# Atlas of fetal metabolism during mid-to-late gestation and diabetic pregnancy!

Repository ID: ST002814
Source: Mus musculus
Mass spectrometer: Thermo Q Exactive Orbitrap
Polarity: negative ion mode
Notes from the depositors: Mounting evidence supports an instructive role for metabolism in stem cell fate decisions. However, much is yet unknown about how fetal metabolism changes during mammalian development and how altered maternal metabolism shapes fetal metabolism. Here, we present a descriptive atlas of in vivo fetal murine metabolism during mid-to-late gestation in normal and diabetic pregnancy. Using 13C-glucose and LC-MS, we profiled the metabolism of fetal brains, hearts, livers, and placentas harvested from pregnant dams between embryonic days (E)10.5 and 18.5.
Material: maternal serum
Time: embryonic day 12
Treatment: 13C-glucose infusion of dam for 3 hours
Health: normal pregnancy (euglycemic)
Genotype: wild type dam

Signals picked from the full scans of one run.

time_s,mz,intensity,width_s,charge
250,92.042,3.9e5,13,-
250,82.952,2.3e5,23,-
250,327.022,1.6e5,19,-
250,408.139,1.5e5,26,1
250,206.045,1.4e5,169,-
250,250.035,1.2e5,148,-
250,292.139,8.4e4,35,-
250,84.950,7.7e4,23,-
250,199.037,7.0e4,42,-
250,342.091,6.4e4,42,-
250,164.092,5.3e4,29,-
250,256.918,5.0e4,16,-
250,103.045,4.8e4,23,-
250,329.019,4.6e4,13,-
250,410.085,4.6e4,23,-
250,160.039,4.1e4,45,-
250,164.015,4.1e4,19,-
250,427.110,3.6e4,19,-
250,329.038,3.4e4,19,-
250,110.023,3.2e4,67,-
250,165.996,3.1e4,218,-
250,272.017,2.7e4,70,-
250,148.060,2.5e4,23,-
250,294.145,2.3e4,26,-
250,279.067,2.2e4,16,-
250,267.058,2.0e4,16,-
253,89.031,4.2e5,23,1
253,89.044,4.1e5,13,-
253,92.009,4.1e5,22,-
253,89.028,3.4e5,19,1
253,201.056,2.7e5,29,1
253,89.016,1.9e5,23,-
253,90.003,1.6e5,16,-
253,103.027,1.5e5,26,-
253,92.039,1.4e5,19,-
253,336.071,1.2e5,51,-
253,200.059,7.5e4,26,-
253,336.897,6.3e4,83,-
253,174.039,5.3e4,32,-
253,377.140,4.9e4,67,-
253,410.155,4.7e4,23,-
253,265.043,4.2e4,19,-
253,359.123,3.6e4,45,-
253,184.892,3.5e4,246,-
253,182.979,3.4e4,39,-
253,317.015,3.1e4,26,-
253,167.052,2.3e4,58,-
253,188.055,2.3e4,67,-
253,211.007,2.2e4,26,-
253,260.128,2.1e4,61,-
256,189.054,3.2e5,23,1
256,245.077,3.0e5,35,1
256,89.017,2.8e5,16,1
256,89.026,2.8e5,32,1
256,89.028,2.4e5,23,1
256,239.039,1.1e5,32,-
256,133.049,9.7e4,39,-
256,122.966,9.4e4,132,-
256,337.074,7.3e4,48,-
256,115.019,6.9e4,32,-
256,338.077,6.4e4,35,-
256,340.084,5.2e4,22,-
256,188.938,5.0e4,116,-
256,366.961,4.8e4,26,-
256,74.022,4.1e4,32,-
256,236.092,3.6e4,26,-
256,236.084,3.5e4,32,-
256,173.956,3.4e4,86,-
256,166.956,3.3e4,138,-
256,241.101,2.8e4,26,-
256,425.095,2.8e4,16,-
256,341.087,2.3e4,42,-
256,161.063,2.1e4,29,-
259,188.044,5.5e5,23,-
259,186.044,4.9e5,23,-
259,189.047,4.2e5,23,-
259,92.043,3.9e5,29,-
259,92.057,3.3e5,29,-
259,90.017,2.8e5,29,-
259,92.010,2.2e5,29,-
259,89.012,2.1e5,38,-
259,90.036,1.6e5,29,-
259,243.061,1.2e5,38,-
259,233.082,1.0e5,23,-
259,192.066,8.4e4,29,-
259,92.037,7.0e4,23,-
259,339.081,6.4e4,42,-
259,182.929,4.6e4,61,-
259,238.091,3.9e4,32,-
259,328.044,3.3e4,32,-
259,166.029,3.2e4,217,-
259,238.042,2.8e4,16,-
259,133.030,2.8e4,35,-
259,253.085,2.6e4,64,-
259,421.166,1.8e4,51,-
263,221.011,4.1e5,13,-
263,288.985,3.8e5,29,1
263,89.011,3.3e5,16,-
263,224.021,3.1e5,13,-
263,193.061,2.9e5,26,-
263,89.035,2.1e5,32,-
263,270.974,2.0e5,29,-
263,187.047,1.5e5,23,-
263,291.995,1.4e5,29,-
263,92.045,1.4e5,22,-
263,168.048,1.4e5,289,-
263,71.012,1.3e5,42,-
263,222.014,1.2e5,26,-
263,188.050,1.1e5,23,-
263,287.988,1.0e5,29,-
263,263.022,9.1e4,23,-
263,183.026,8.4e4,45,-
263,110.034,8.3e4,35,-
263,197.030,6.3e4,32,-
263,164.034,5.8e4,38,-
263,235.081,5.6e4,38,-
263,269.978,5.4e4,29,-
263,79.955,5.2e4,94,-
263,279.037,4.3e4,32,-
263,290.998,4.2e4,23,-
263,411.088,3.9e4,48,-
263,94.048,3.7e4,29,-
263,413.166,3.3e4,32,-
263,191.070,2.5e4,13,-
263,355.096,2.3e4,55,-
263,346.117,2.2e4,16,-
263,243.122,2.1e4,19,-
265,92.056,4.5e5,29,-
265,135.030,3.5e5,26,-
265,226.082,2.3e5,29,1
265,90.035,2.0e5,29,-
265,358.149,1.8e5,19,1
265,103.013,1.6e5,10,-
265,182.934,1.1e5,23,-
265,130.101,8.7e4,13,-
265,154.946,7.3e4,35,-
265,273.984,6.3e4,32,-
265,193.098,5.2e4,22,-
265,192.997,4.5e4,38,-
265,185.055,3.6e4,38,-
265,297.044,3.6e4,29,-
265,94.989,3.4e4,51,-
265,167.064,3.0e4,42,-
265,220.145,2.8e4,194,-
265,233.101,2.2e4,26,-
269,172.956,3.8e5,38,-
269,170.995,2.4e5,159,-
269,291.088,1.9e5,19,1
269,387.075,1.7e5,22,-
269,101.023,1.5e5,35,-
269,304.051,1.0e5,19,-
269,130.125,9.1e4,25,-
269,130.080,7.3e4,10,-
269,375.021,7.0e4,25,-
269,219.076,7.0e4,26,-
269,238.107,6.6e4,156,-
269,390.085,6.6e4,22,-
269,294.098,6.5e4,19,-
269,193.141,6.2e4,19,-
269,78.994,5.8e4,19,-
269,162.021,5.3e4,22,-
269,315.054,4.8e4,22,-
269,386.079,4.7e4,16,-
269,290.092,4.4e4,16,-
269,231.044,4.0e4,13,-
269,374.155,3.6e4,19,-
269,232.923,3.3e4,77,-
269,283.102,3.3e4,16,-
269,277.053,3.1e4,19,-
269,166.109,3.0e4,80,-
269,157.011,2.9e4,19,-
269,166.045,2.9e4,54,-
269,243.086,2.7e4,76,-
269,404.157,2.7e4,16,-
269,225.086,2.6e4,41,-
269,174.953,2.6e4,45,-
269,282.270,2.3e4,126,-
269,168.057,2.0e4,73,-
269,170.044,1.8e4,47,-
269,215.102,1.7e4,29,-
272,116.034,5.4e5,22,1
272,324.165,4.4e5,19,1
272,161.044,2.2e5,29,-
272,207.076,1.9e5,19,-
272,147.028,1.5e5,22,-
272,229.047,1.3e5,16,-
272,270.101,1.3e5,29,-
272,253.037,1.3e5,23,-
272,387.149,7.7e4,19,-
272,215.052,7.6e4,23,-
272,113.023,7.2e4,32,-
272,181.016,7.1e4,19,-
272,230.113,6.8e4,29,-
272,159.028,6.3e4,29,-
272,236.076,6.3e4,22,-
272,343.062,6.0e4,32,-
272,74.023,5.3e4,25,-
272,253.091,5.2e4,22,-
272,166.060,5.0e4,35,-
272,271.048,4.8e4,19,-
